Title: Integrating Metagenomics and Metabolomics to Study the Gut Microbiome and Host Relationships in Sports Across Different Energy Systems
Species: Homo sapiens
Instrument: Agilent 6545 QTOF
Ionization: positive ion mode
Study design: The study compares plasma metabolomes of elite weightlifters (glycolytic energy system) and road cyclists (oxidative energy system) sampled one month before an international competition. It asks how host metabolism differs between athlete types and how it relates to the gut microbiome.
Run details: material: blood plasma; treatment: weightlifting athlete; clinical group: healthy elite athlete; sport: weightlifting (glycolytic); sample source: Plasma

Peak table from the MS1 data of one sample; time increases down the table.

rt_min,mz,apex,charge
16.35,753.563,2.4e3,-
16.35,748.581,2.4e3,-
16.35,838.663,2.1e3,-
16.35,721.590,1.8e3,-
16.35,825.654,1.6e3,-
16.35,610.184,1.4e3,-
16.37,422.305,2.8e3,-
16.37,628.510,2.0e3,-
16.37,445.121,1.8e3,-
16.37,281.052,1.6e3,-
16.38,767.610,2.2e3,-
16.38,842.607,1.8e3,-
16.38,872.548,1.6e3,-
16.40,742.616,3.8e3,1
16.40,1096.794,3.3e3,-
16.40,690.563,2.3e3,-
16.40,548.901,2.0e3,-
16.40,770.510,2.0e3,-
16.40,393.321,1.8e3,-
16.40,399.251,1.8e3,-
16.40,135.044,1.6e3,-
16.40,849.651,1.6e3,-
16.42,89.060,3.4e3,-
16.42,922.470,1.5e3,-
16.43,1052.767,3.6e3,-
16.43,372.294,2.8e3,-
16.43,749.530,2.4e3,-
16.43,948.502,1.8e3,-
16.43,675.507,1.3e3,-
16.45,436.365,6.6e3,-
16.45,850.252,4.3e3,1
16.45,565.568,3.1e3,-
16.45,745.673,1.6e3,-
16.47,920.467,2.4e3,1
16.47,789.560,2.0e3,-
16.47,818.641,1.9e3,-
16.47,828.683,1.7e3,-
16.47,195.123,1.6e3,-
16.48,1008.742,4.0e3,-
16.48,327.382,4.0e3,-
16.48,835.661,2.8e3,-
16.48,801.617,1.8e3,-
16.48,756.671,1.4e3,-
16.48,102.092,1.4e3,-
16.50,319.300,5.2e3,-
16.50,504.874,3.4e3,-
16.50,754.587,2.2e3,-
16.50,793.648,2.1e3,-
16.50,854.623,2.0e3,-
16.50,549.452,1.7e3,-
16.52,517.387,5.2e3,-
16.52,441.299,4.8e3,-
16.52,452.395,4.0e3,-
16.52,823.539,3.5e3,-
16.52,814.574,3.4e3,-
16.52,543.402,2.7e3,-
16.52,800.539,2.5e3,-
16.52,95.086,2.5e3,-
16.52,111.117,2.4e3,-
16.52,522.426,2.1e3,-
16.52,992.744,2.1e3,-
16.52,129.018,1.9e3,-
16.52,457.352,1.8e3,-
16.52,589.446,1.8e3,-
16.52,850.664,1.8e3,-
16.52,831.627,1.7e3,-
16.53,267.269,6.0e3,-
16.53,728.578,5.5e3,-
16.53,491.374,5.3e3,2
16.53,359.317,4.8e3,-
16.53,964.716,3.6e3,-
16.53,97.101,3.2e3,-
16.53,753.577,2.2e3,-
16.53,748.597,2.2e3,-
16.53,293.175,2.0e3,-
16.53,375.312,1.9e3,-
16.53,682.511,1.7e3,-
16.53,842.569,1.4e3,-
16.53,426.367,1.4e3,-
16.53,830.698,1.4e3,-
16.55,829.613,3.0e3,-
16.55,754.568,2.5e3,-
16.55,123.117,2.3e3,-
16.55,712.554,2.0e3,-
16.55,779.578,1.6e3,-
16.55,829.669,1.5e3,-
16.57,547.521,5.1e3,1
16.57,686.202,4.2e3,-
16.57,816.627,3.2e3,-
16.57,850.564,2.5e3,-
16.57,870.649,2.3e3,1
16.57,857.721,1.7e3,-
16.58,920.689,6.0e3,-
16.58,798.631,5.9e3,1
16.58,547.437,2.5e3,-
16.58,727.624,1.7e3,-
16.58,532.442,1.7e3,-
16.60,505.425,5.6e3,-
16.60,816.642,2.5e3,1
16.60,703.492,2.4e3,-
16.60,815.579,2.3e3,-
16.60,212.238,2.2e3,-
16.60,256.301,1.9e3,-
16.60,840.636,1.9e3,-
16.60,533.458,1.6e3,-
16.62,304.228,5.7e3,-
16.62,210.185,4.5e3,-
16.62,360.291,3.3e3,-
16.62,533.412,2.8e3,-
16.62,850.611,1.9e3,-
16.62,888.487,1.9e3,-
16.62,369.429,1.8e3,-
16.62,865.526,1.7e3,-
16.63,684.203,8.1e3,-
16.63,876.664,6.8e3,-
16.63,372.103,5.9e3,-
16.63,685.204,5.8e3,-
16.63,553.391,5.6e3,1
16.63,894.603,5.1e3,1
16.63,591.431,3.2e3,-
16.63,121.064,3.0e3,-
16.63,631.484,1.7e3,-
16.63,957.018,1.7e3,-
16.63,576.500,1.7e3,-
16.65,119.085,2.0e3,-
16.65,393.322,2.0e3,-
16.65,800.582,1.9e3,-
16.65,898.610,1.7e3,-
16.65,842.491,1.5e3,-
16.67,425.305,6.5e3,-
16.67,693.625,2.5e3,-
16.67,769.675,2.0e3,-
16.67,825.654,1.5e3,-
16.67,826.669,1.4e3,-
16.67,905.480,1.4e3,-
16.68,425.363,5.0e3,1
16.68,496.422,4.6e3,-
16.68,692.620,3.3e3,-
16.68,150.027,3.1e3,-
16.68,517.387,3.1e3,-
16.70,826.623,3.7e3,-
16.70,155.070,3.6e3,-
16.70,821.590,3.5e3,-
16.70,636.595,2.8e3,-
16.70,736.575,2.3e3,-
16.70,894.668,1.8e3,-
16.70,890.807,1.5e3,-
16.70,135.044,1.4e3,-
16.71,503.410,2.6e3,-
16.71,522.425,2.5e3,-
16.71,850.574,2.0e3,-
16.71,105.070,1.9e3,-
16.71,1058.792,1.7e3,-
16.73,798.598,6.3e3,-
16.73,922.469,2.3e3,-
16.73,753.571,2.3e3,-
16.73,778.587,2.2e3,-
16.73,720.585,2.1e3,-
16.73,543.427,1.8e3,-
16.75,925.282,3.4e3,1
16.75,744.669,2.9e3,-
16.75,824.611,2.7e3,-
16.75,716.559,2.3e3,-
16.75,283.263,2.3e3,-
16.75,127.148,2.0e3,-
16.75,827.628,1.8e3,-
16.75,766.693,1.6e3,-
16.76,774.655,2.1e3,-
16.76,766.652,2.0e3,-
16.76,934.881,1.9e3,-
16.76,381.300,1.9e3,-
16.78,742.618,2.4e3,-
16.78,933.511,2.2e3,-
16.78,751.606,2.0e3,-
16.80,654.604,6.5e3,1
16.80,923.293,3.4e3,-
16.80,743.608,2.4e3,-
16.80,719.579,2.4e3,-
16.80,135.117,2.2e3,-
16.80,942.339,2.2e3,-
16.80,121.072,2.0e3,-
16.80,85.101,1.9e3,-
16.80,754.581,1.9e3,-
16.80,880.566,1.6e3,-
16.81,540.448,4.9e3,-
16.81,567.421,4.3e3,-
16.81,687.202,2.6e3,-
16.81,930.489,2.3e3,-
16.81,107.086,1.7e3,-
16.83,488.395,4.0e3,-
16.83,563.429,3.0e3,-
16.83,541.451,2.9e3,-
16.83,327.253,2.8e3,-
16.83,458.349,2.4e3,-
16.83,765.598,2.3e3,-
16.83,298.380,2.3e3,-
16.83,584.430,2.1e3,-
16.83,803.605,2.0e3,-
16.83,579.426,2.0e3,-
16.83,766.667,1.8e3,-
16.85,814.575,3.0e3,-
16.85,637.502,3.0e3,1
16.85,858.651,2.7e3,-
16.85,702.414,2.2e3,-
16.85,615.517,2.2e3,-
16.85,524.442,2.1e3,-
16.85,854.699,2.0e3,-
16.85,391.357,1.7e3,-
16.86,999.289,2.2e3,-
16.86,95.086,1.7e3,-
16.88,584.475,5.5e3,1
16.88,445.120,4.7e3,-
16.88,547.402,3.8e3,-
16.88,723.510,3.4e3,-
16.88,1000.286,3.0e3,1
16.88,825.651,2.2e3,-
16.88,620.495,1.9e3,-
16.90,896.453,5.5e3,-
16.90,764.596,4.1e3,-
16.90,446.121,2.4e3,-
16.90,823.564,2.2e3,-
16.90,589.443,2.2e3,-
16.90,922.470,1.7e3,-
16.91,465.393,7.9e3,-
16.91,281.248,6.6e3,-
16.91,922.292,4.0e3,-
16.91,551.465,3.9e3,-
16.91,502.375,3.7e3,-
16.91,671.469,3.2e3,-
16.91,265.253,2.9e3,-
16.91,998.290,2.3e3,-
16.91,866.503,2.2e3,-
16.91,587.452,2.1e3,-
16.93,776.580,4.9e3,-
16.93,776.607,2.7e3,-
16.93,672.476,2.3e3,-
16.93,1046.794,2.3e3,-
16.93,905.480,2.2e3,-
16.93,796.738,2.1e3,-
16.93,635.486,1.9e3,-
16.95,686.440,5.9e3,-
16.95,701.411,4.8e3,-
16.95,591.432,3.3e3,-
16.95,902.464,3.1e3,1
16.95,723.519,3.0e3,-
16.95,233.154,3.0e3,-
16.95,924.481,2.2e3,-
16.95,901.805,1.9e3,-
16.95,659.408,1.8e3,-
16.95,934.519,1.8e3,-
16.96,299.351,6.3e3,-
16.96,586.452,5.1e3,-
16.96,628.502,4.5e3,1
16.96,841.488,3.5e3,-
16.96,429.089,3.2e3,-
16.96,608.395,2.8e3,-
16.96,721.506,2.7e3,-
16.96,434.362,2.6e3,-
16.96,721.559,2.4e3,-
16.96,887.529,2.3e3,-
16.96,357.068,2.2e3,-
16.96,766.687,2.2e3,-
16.98,771.599,7.9e3,-
16.98,463.400,6.6e3,-
16.98,672.526,3.7e3,-
16.98,957.015,1.9e3,-
17.00,436.401,7.7e3,-
17.00,547.435,6.1e3,-
17.00,569.420,6.0e3,-
17.00,682.489,5.1e3,-
17.00,716.553,2.9e3,-
17.00,749.534,2.7e3,-
17.00,441.357,2.3e3,-
17.00,803.591,1.8e3,-
17.01,709.516,7.0e3,1
17.01,98.984,6.7e3,-
17.01,456.348,5.3e3,-
17.01,840.486,5.1e3,-
17.01,688.500,4.5e3,-
17.01,498.401,3.9e3,-
17.01,738.572,3.5e3,1
17.01,694.497,2.9e3,-
17.01,766.653,2.8e3,-
17.01,525.394,2.2e3,-
17.01,768.706,2.2e3,-
17.01,826.558,2.1e3,-
17.01,851.499,2.0e3,-
17.01,631.482,1.9e3,-
17.03,859.499,5.9e3,-
17.03,614.182,4.4e3,-
17.03,163.112,3.4e3,-
17.03,694.547,3.1e3,1
17.03,177.112,2.4e3,-
17.03,195.122,2.0e3,-
17.03,799.633,1.7e3,-
17.04,862.627,6.7e3,1
17.04,541.366,4.3e3,-
17.04,542.427,3.9e3,-
17.04,777.581,3.2e3,-
17.04,416.390,3.1e3,-
17.04,774.545,2.6e3,-
17.04,823.515,2.1e3,-
17.04,724.528,2.0e3,-
17.06,338.378,5.9e3,-
17.06,607.392,5.8e3,-
17.06,431.353,5.1e3,-
17.06,107.049,4.7e3,-
17.06,884.606,3.0e3,-
17.06,563.431,2.9e3,-
17.06,580.501,2.3e3,-
17.06,135.044,2.2e3,-
17.08,559.473,8.4e3,1
17.08,435.348,6.8e3,-
17.08,633.451,6.4e3,-
17.08,429.373,4.7e3,-
17.08,391.357,3.8e3,-
17.08,149.059,3.4e3,-
17.08,696.614,3.3e3,-
17.08,107.086,2.8e3,-
17.08,383.332,2.5e3,-
17.08,95.086,2.3e3,-
17.08,880.329,2.3e3,-
17.08,270.334,1.7e3,-
17.09,612.516,3.8e3,-
17.09,428.365,3.6e3,-
17.09,1014.766,2.5e3,-
17.09,310.311,2.4e3,-
17.11,241.097,7.2e3,-
17.11,295.108,6.4e3,-
17.11,1070.718,6.4e3,-
17.11,631.164,6.4e3,-
17.11,300.176,5.7e3,-
17.11,605.236,5.3e3,-
17.11,271.144,4.2e3,-
17.11,606.243,3.7e3,-
17.11,577.127,3.6e3,-
17.11,271.320,3.3e3,-
17.13,630.479,4.3e3,-
17.13,297.242,2.8e3,-
17.13,578.128,2.4e3,-
17.13,717.593,1.8e3,-
17.13,642.154,1.8e3,-
17.14,489.416,4.2e3,-
17.14,352.358,3.7e3,-
17.14,511.397,2.8e3,-
17.14,850.608,2.1e3,-
17.14,752.673,2.0e3,-
17.16,462.416,6.9e3,-
17.16,445.389,6.0e3,-
17.16,221.085,3.5e3,-
17.16,857.587,3.0e3,-
17.16,402.359,2.9e3,-
17.16,823.542,2.5e3,-
17.16,794.725,2.2e3,-
17.16,851.498,2.0e3,-
17.18,816.591,7.5e3,-
17.18,523.437,7.1e3,-
17.18,505.426,6.5e3,-
17.18,751.572,6.4e3,-
17.18,553.483,6.2e3,-
17.18,401.363,6.0e3,-
17.18,597.450,4.9e3,-
17.18,711.543,4.6e3,1
17.18,752.563,4.6e3,-
17.18,826.539,4.5e3,-
17.18,814.572,4.3e3,1
17.18,675.538,4.1e3,-
17.18,545.418,4.1e3,-
17.18,778.576,3.6e3,-
17.18,695.508,3.2e3,-
17.18,826.562,3.0e3,-
17.18,599.465,2.9e3,-
17.18,543.402,2.8e3,-
17.18,467.372,2.8e3,-
17.18,844.525,2.8e3,-
17.18,102.091,2.7e3,-
17.18,626.217,2.6e3,-
17.18,420.319,2.6e3,-
17.18,129.018,2.5e3,-
17.18,859.604,2.4e3,-
17.18,849.554,2.3e3,1
17.18,830.620,2.2e3,-
17.19,837.620,7.8e3,-
17.19,798.603,6.7e3,-
17.19,284.332,6.5e3,-
17.19,775.603,4.5e3,-
17.19,557.457,4.1e3,-
17.19,535.472,3.6e3,-
17.19,818.510,3.6e3,-
17.19,228.269,3.2e3,-
17.19,816.636,3.1e3,-
17.19,721.579,2.5e3,-
17.19,860.622,2.5e3,-
17.19,719.537,2.1e3,-
17.19,767.656,2.0e3,-
17.21,771.575,6.4e3,-
17.21,535.377,4.3e3,-
17.21,932.508,3.4e3,-
17.21,856.716,2.6e3,-
17.21,729.526,2.6e3,-
